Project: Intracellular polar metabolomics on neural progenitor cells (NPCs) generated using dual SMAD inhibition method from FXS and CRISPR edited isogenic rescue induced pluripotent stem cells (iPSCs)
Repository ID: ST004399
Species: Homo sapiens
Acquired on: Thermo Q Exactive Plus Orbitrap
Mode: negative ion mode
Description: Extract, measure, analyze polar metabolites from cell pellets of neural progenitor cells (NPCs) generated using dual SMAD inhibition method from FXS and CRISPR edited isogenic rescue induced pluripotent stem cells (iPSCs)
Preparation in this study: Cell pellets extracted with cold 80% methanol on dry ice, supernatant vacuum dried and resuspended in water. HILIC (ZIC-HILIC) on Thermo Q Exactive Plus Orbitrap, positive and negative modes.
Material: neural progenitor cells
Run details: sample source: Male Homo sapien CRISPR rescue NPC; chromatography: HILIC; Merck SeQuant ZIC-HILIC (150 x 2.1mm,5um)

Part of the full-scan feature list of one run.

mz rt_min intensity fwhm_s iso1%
332.916 7.69 5.6e5 20 21
268.901 7.69 4.7e5 17 -
378.098 7.69 4.4e5 9 13
270.898 7.69 1.9e5 18 -
290.906 7.69 1.8e5 19 -
344.110 7.69 1.2e5 10 -
283.030 7.71 6.4e5 6 -
319.006 7.71 6.3e5 6 16
210.938 7.71 1.6e5 7 -
187.097 7.71 1.6e5 19 -
230.904 7.71 1.4e5 3 -
150.886 7.71 9.2e4 6 -
161.841 7.71 8.4e4 6 -
438.985 7.71 8.3e4 6 -
361.007 7.71 4.8e5 5 12
282.033 7.71 1.4e5 7 -
318.010 7.71 1.2e5 7 -
360.011 7.71 1.1e5 6 -
105.018 7.73 4.4e5 29 -
121.032 7.73 2.9e5 23 -
239.077 7.73 2.2e5 15 7
82.945 7.73 1.9e5 29 -
161.008 7.73 1.5e5 10 -
166.050 7.73 1.4e5 44 -
143.047 7.73 1.3e5 16 -
156.029 7.73 1.0e5 16 -
80.915 7.73 9.8e4 7 -
120.028 7.73 9.4e4 16 -
243.044 7.73 7.4e4 11 -
99.007 7.75 6.1e5 50 -
211.973 7.75 3.0e5 6 -
164.835 7.75 2.5e5 6 -
130.956 7.75 2.1e5 6 -
170.832 7.75 1.7e5 14 -
168.835 7.75 1.2e5 9 -
369.121 7.75 1.2e5 7 -
171.831 7.75 1.1e5 7 -
175.996 7.75 9.5e4 7 -
180.066 7.75 9.3e4 14 -
197.092 7.75 8.9e4 34 -
102.018 7.75 8.7e4 16 -
256.059 7.75 8.3e4 9 -
78.917 7.75 7.2e4 7 -
153.055 7.75 6.9e4 14 -
294.179 7.75 6.9e4 11 -
87.007 7.78 7.6e5 102 -
199.804 7.78 6.3e5 10 -
107.024 7.78 5.0e5 6 -
124.050 7.78 4.8e5 6 -
82.040 7.78 4.7e5 6 -
108.019 7.78 4.4e5 6 -
110.035 7.78 3.8e5 6 -
149.045 7.78 3.4e5 41 -
135.030 7.78 3.3e5 16 -
119.024 7.78 2.3e5 7 -
225.089 7.78 2.2e5 3 -
120.019 7.78 1.9e5 6 -
162.077 7.78 1.7e5 6 -
133.059 7.78 1.6e5 7 -
203.093 7.78 1.6e5 4 -
96.008 7.78 1.5e5 17 -
138.030 7.78 1.5e5 6 -
148.062 7.78 1.4e5 17 -
201.801 7.78 1.3e5 9 -
155.035 7.78 1.3e5 11 -
111.055 7.78 1.3e5 10 -
244.084 7.78 1.1e5 6 -
167.057 7.78 9.9e4 16 -
139.039 7.78 9.0e4 24 -
165.066 7.78 9.0e4 16 -
234.099 7.78 7.9e4 4 -
266.116 7.78 7.3e4 4 -
141.066 7.78 6.9e4 6 -
293.010 7.80 4.3e5 22 -
193.065 7.80 8.1e4 10 -
211.001 7.82 4.2e5 13 -
120.065 7.82 3.0e5 11 -
295.007 7.82 1.6e5 23 -
143.070 7.82 9.8e4 19 -
134.052 7.82 8.7e4 9 -
255.822 7.83 3.8e5 5 -
257.819 7.83 3.7e5 5 -
259.816 7.83 1.2e5 6 -
347.075 7.85 5.4e5 17 12
176.009 7.85 1.8e5 10 -
72.008 7.85 1.7e5 16 -
226.012 7.85 1.3e5 15 -
178.006 7.85 1.0e5 6 -
126.018 7.85 8.6e4 16 -
212.020 7.85 7.1e4 6 -
664.119 7.85 2.8e5 11 25
126.055 7.87 1.2e5 58 -
91.039 7.87 9.2e4 16 -
245.043 7.87 9.1e4 10 -
299.118 7.87 7.9e4 9 -
259.091 7.88 1.3e5 7 10
163.049 7.90 8.1e4 10 -
176.045 7.90 7.9e4 7 -
298.114 7.92 6.3e5 11 -
84.942 7.92 1.0e5 6 -
161.008 7.92 7.7e4 9 -
180.066 7.92 7.5e4 11 -
292.016 7.92 2.1e5 10 -
165.039 7.94 6.2e5 13 -
310.902 7.94 2.2e5 22 -
140.034 7.94 1.9e5 64 -
151.039 7.94 1.4e5 31 -
109.028 7.94 1.3e5 37 -
170.081 7.94 1.1e5 36 -
100.984 7.94 1.0e5 24 -
150.055 7.94 7.5e4 21 -
168.066 7.94 7.4e4 6 -
205.050 7.94 6.9e4 7 -
129.018 7.97 7.3e5 74 -
74.992 7.97 3.2e5 31 -
239.140 7.97 2.3e5 52 -
171.005 7.97 1.9e5 11 -
194.905 7.97 1.9e5 23 -
382.551 7.97 1.9e5 12 -
123.901 7.97 1.8e5 37 -
141.979 7.97 1.4e5 11 -
120.995 7.97 1.2e5 17 -
93.045 7.97 1.1e5 14 -
479.118 7.97 9.1e4 16 19
110.071 7.97 8.7e4 16 -
136.050 7.99 7.3e5 27 -
120.056 7.99 7.0e5 19 -
159.067 7.99 5.6e5 10 -
175.062 7.99 4.5e5 14 -
186.078 7.99 4.5e5 21 -
107.043 7.99 4.2e5 17 -
147.067 7.99 4.2e5 9 -
172.062 7.99 3.5e5 16 -
189.077 7.99 3.4e5 21 -
144.056 7.99 3.2e5 17 -
173.082 7.99 2.7e5 27 -
146.071 7.99 2.5e5 21 -
177.077 7.99 2.5e5 21 -
116.024 7.99 2.3e5 10 -
183.067 7.99 2.2e5 9 -
155.946 7.99 2.1e5 14 -
201.077 7.99 2.0e5 17 -
116.927 7.99 1.9e5 20 -
114.026 7.99 1.7e5 24 -
185.082 7.99 1.7e5 16 -
161.082 7.99 1.7e5 7 -
133.059 7.99 1.7e5 7 -
156.056 7.99 1.6e5 14 -
150.030 7.99 1.5e5 11 -
139.050 7.99 1.5e5 21 -
119.060 7.99 1.4e5 13 -
199.073 7.99 1.4e5 10 -
142.040 7.99 1.4e5 7 -
137.023 7.99 1.3e5 64 -
204.088 7.99 1.3e5 7 -
166.061 7.99 1.2e5 6 -
108.055 7.99 1.2e5 7 -
194.939 7.99 9.6e4 7 -
78.958 7.99 9.4e4 16 -
153.030 7.99 9.1e4 14 -
178.072 7.99 8.9e4 16 -
164.071 7.99 6.9e4 14 -
134.035 8.02 7.1e5 16 -
173.957 8.02 5.6e5 14 19
162.066 8.02 3.9e5 19 -
187.062 8.02 3.6e5 14 -
122.975 8.02 3.4e5 10 -
146.035 8.02 2.9e5 13 -
133.040 8.02 2.9e5 14 -
160.051 8.02 2.8e5 17 -
214.073 8.02 2.6e5 21 -
135.030 8.02 2.4e5 6 -
119.024 8.02 2.4e5 17 -
190.073 8.02 2.1e5 20 -
292.892 8.02 2.1e5 17 -
196.061 8.02 1.9e5 13 -
89.013 8.02 1.8e5 7 -
158.071 8.02 1.6e5 10 -
205.072 8.02 1.6e5 7 -
169.051 8.02 1.5e5 19 -
144.065 8.02 1.5e5 29 -
110.974 8.02 1.4e5 47 -
242.104 8.02 1.4e5 13 -
226.073 8.02 1.4e5 20 -
164.082 8.02 1.4e5 17 -
177.040 8.02 1.3e5 26 -
212.094 8.02 1.2e5 10 -
182.046 8.02 1.2e5 7 -
203.056 8.02 1.2e5 31 -
185.045 8.02 1.1e5 19 -
122.043 8.02 1.1e5 4 -
148.014 8.02 1.0e5 36 -
213.078 8.02 9.4e4 13 -
282.065 8.02 8.3e4 13 -
117.054 8.02 8.0e4 7 -
766.107 8.02 7.6e4 10 -
117.045 8.02 7.4e4 7 -
325.184 8.04 4.1e5 21 20
174.954 8.04 3.2e5 17 -
89.042 8.04 3.0e5 11 -
106.980 8.04 2.8e5 26 -
148.990 8.04 2.4e5 11 -
298.990 8.04 1.9e5 10 7
118.979 8.04 1.9e5 14 -
72.992 8.04 1.6e5 36 -
139.006 8.04 1.6e5 17 -
156.943 8.04 1.5e5 14 -
221.012 8.04 1.4e5 13 -
268.104 8.04 1.2e5 6 -
135.011 8.04 1.1e5 19 -
359.120 8.04 1.0e5 10 -
248.080 8.04 9.4e4 11 -
417.189 8.04 9.0e4 13 18
146.024 8.04 8.4e4 21 -
156.066 8.04 8.2e4 20 -
360.011 8.04 7.4e4 14 -
383.052 8.04 7.0e4 11 -
311.169 8.06 4.4e5 23 -
83.012 8.06 3.9e5 43 -
237.091 8.06 3.4e5 24 -
265.148 8.06 2.0e5 19 -
297.153 8.06 1.9e5 24 23
135.970 8.06 1.8e5 57 -
166.017 8.06 1.3e5 11 -
239.023 8.06 1.1e5 23 -
238.128 8.06 1.1e5 40 -
280.979 8.06 9.4e4 12 -
136.039 8.06 8.3e4 20 -
367.105 8.07 7.1e5 12 14
173.045 8.09 5.1e5 14 -
191.019 8.09 3.1e5 23 -
135.029 8.09 2.7e5 9 -
123.019 8.09 1.8e5 16 -
239.105 8.09 1.1e5 30 -
165.066 8.09 1.1e5 13 -
232.083 8.09 1.1e5 17 -
238.108 8.09 1.1e5 43 -
157.086 8.09 9.5e4 29 -
137.071 8.09 8.5e4 6 -
222.077 8.09 8.4e4 6 -
215.056 8.09 8.2e4 7 -
220.083 8.09 7.1e4 4 -
153.018 8.09 7.1e4 10 -
72.016 8.09 7.0e4 11 -
366.109 8.09 1.9e5 13 -
346.056 8.11 6.4e5 11 10
361.007 8.11 2.6e5 14 -
385.092 8.11 1.3e5 7 -
94.991 8.11 1.1e5 10 -
335.095 8.11 8.1e4 14 -
236.105 8.11 7.4e4 38 -
529.172 8.11 6.8e4 26 -
403.102 8.11 1.1e5 9 -
397.004 8.13 4.2e5 18 18
288.076 8.13 3.5e5 8 -
378.994 8.13 2.6e5 11 17
187.072 8.13 2.0e5 10 -
241.012 8.13 1.6e5 11 -
385.147 8.13 1.5e5 9 12
193.072 8.13 1.4e5 26 -
208.985 8.13 1.4e5 36 -
367.082 8.13 1.4e5 7 -
134.071 8.13 1.4e5 11 -
178.072 8.13 8.5e4 6 -
76.990 8.13 7.3e4 6 -
359.955 8.13 7.3e4 10 -
457.168 8.14 4.6e5 11 20
435.173 8.14 7.3e4 18 -
145.116 8.16 2.6e5 7 -
276.064 8.16 2.2e5 14 -
94.976 8.16 2.0e5 9 -
307.115 8.16 1.8e5 7 9
168.066 8.16 1.1e5 11 -
144.001 8.16 1.0e5 9 -
589.210 8.16 8.3e4 16 -
127.002 8.16 8.3e4 6 -
96.055 8.16 7.6e4 6 -
95.009 8.16 7.6e4 23 -
121.028 8.18 7.4e5 16 -
231.098 8.18 5.5e5 10 12
459.170 8.18 2.9e5 13 -
281.978 8.18 2.7e5 11 -
175.015 8.18 1.8e5 6 -
436.113 8.18 1.8e5 9 24
185.041 8.18 1.5e5 14 -
291.131 8.18 1.4e5 11 8
144.029 8.18 1.1e5 14 -
139.039 8.18 1.0e5 30 -
250.039 8.18 8.0e4 10 -
627.222 8.19 8.2e4 14 -
87.044 8.20 5.2e5 18 -
168.014 8.20 1.7e5 16 -
126.018 8.20 1.6e5 24 -
375.950 8.20 1.5e5 9 14
99.055 8.20 1.4e5 11 -
110.007 8.20 1.3e5 7 -
290.088 8.20 1.3e5 11 -
152.034 8.20 1.1e5 27 -
185.111 8.20 1.1e5 33 -
267.066 8.20 1.0e5 7 -
112.987 8.20 9.9e4 17 -
282.029 8.20 7.4e4 10 -
259.057 8.20 7.0e4 9 -
253.002 8.21 2.4e5 10 -
568.156 8.21 8.0e4 11 21
460.172 8.21 7.7e4 16 -
174.016 8.23 7.2e5 11 -
167.043 8.23 6.6e5 17 -
125.034 8.23 6.3e5 18 -
319.078 8.23 3.9e5 11 16
314.117 8.23 1.6e5 16 -
297.973 8.23 1.2e5 10 -
475.147 8.23 1.0e5 13 14
481.165 8.23 9.5e4 16 36
422.121 8.23 8.7e4 13 -
136.039 8.23 8.6e4 8 -
97.181 8.23 8.3e4 6 -
337.089 8.23 1.7e5 10 -
101.071 8.25 6.7e5 14 -
79.956 8.25 3.2e5 13 -
145.117 8.25 2.7e5 6 -
84.044 8.25 2.6e5 14 -
146.066 8.25 2.3e5 6 -
257.078 8.25 2.3e5 10 9
135.030 8.25 2.2e5 6 -
292.059 8.25 2.2e5 12 -
201.019 8.25 2.0e5 14 -
241.083 8.25 1.7e5 20 -
128.047 8.25 1.2e5 8 -
356.150 8.25 1.1e5 17 -
329.087 8.25 9.5e4 16 -
330.980 8.25 9.3e4 8 -
313.100 8.25 9.3e4 17 22
94.991 8.25 9.2e4 8 -
82.945 8.25 8.6e4 11 -
125.006 8.25 8.3e4 6 -
150.055 8.25 7.7e4 10 -
329.124 8.25 7.7e4 28 28
114.018 8.28 7.0e5 7 -
112.050 8.28 2.3e5 37 -
139.050 8.28 1.4e5 9 -
123.019 8.28 1.3e5 7 -
174.040 8.28 1.2e5 11 -
234.991 8.28 1.1e5 11 -
164.082 8.28 1.1e5 9 -
125.071 8.28 7.8e4 6 -
205.061 8.30 2.3e5 14 -
171.102 8.30 1.3e5 54 -
179.082 8.30 1.2e5 11 -
238.072 8.30 1.1e5 20 -
137.060 8.30 7.1e4 7 -
450.129 8.32 4.7e5 9 17
135.030 8.32 1.7e5 6 -
179.034 8.32 8.9e4 23 -
224.056 8.33 1.8e5 16 -
223.072 8.35 1.5e5 18 -
138.055 8.35 9.7e4 23 -
213.077 8.35 8.9e4 6 -
468.130 8.35 7.5e4 9 -
240.100 8.35 6.9e4 4 -
404.105 8.35 2.6e5 10 15
299.097 8.35 2.6e5 8 11
115.039 8.37 3.8e5 57 -
305.012 8.37 3.4e5 9 -
117.054 8.37 1.1e5 13 -
220.028 8.37 8.5e4 6 -
197.092 8.37 7.8e4 14 -
537.168 8.37 1.0e5 9 23
231.062 8.39 5.4e5 14 11
170.045 8.39 3.7e5 23 -
212.056 8.39 1.9e5 16 -
116.927 8.39 1.9e5 13 -
470.152 8.39 1.3e5 10 18
122.974 8.39 1.0e5 17 -
503.161 8.39 1.0e5 9 -
382.989 8.39 9.1e4 7 -
146.024 8.39 8.9e4 9 -
530.173 8.40 1.3e5 9 23
173.957 8.42 6.3e5 10 -
110.035 8.42 6.0e5 7 -
144.066 8.42 4.5e5 13 -
86.023 8.42 4.4e5 18 -
99.019 8.42 4.0e5 7 -
97.039 8.42 2.6e5 9 -
96.008 8.42 2.4e5 7 -
412.032 8.42 2.1e5 13 14
471.105 8.42 2.1e5 10 23
199.073 8.42 1.8e5 6 -
135.019 8.42 1.4e5 9 -
156.943 8.42 1.4e5 9 -
229.084 8.42 1.4e5 31 -
167.057 8.42 1.4e5 6 -
234.921 8.42 1.3e5 10 -
96.044 8.42 1.2e5 36 -
178.072 8.42 1.2e5 14 -
181.061 8.42 8.9e4 14 -
144.029 8.42 8.6e4 11 -
258.099 8.42 7.9e4 7 -
209.934 8.42 7.7e4 7 -
265.019 8.42 7.5e4 11 -
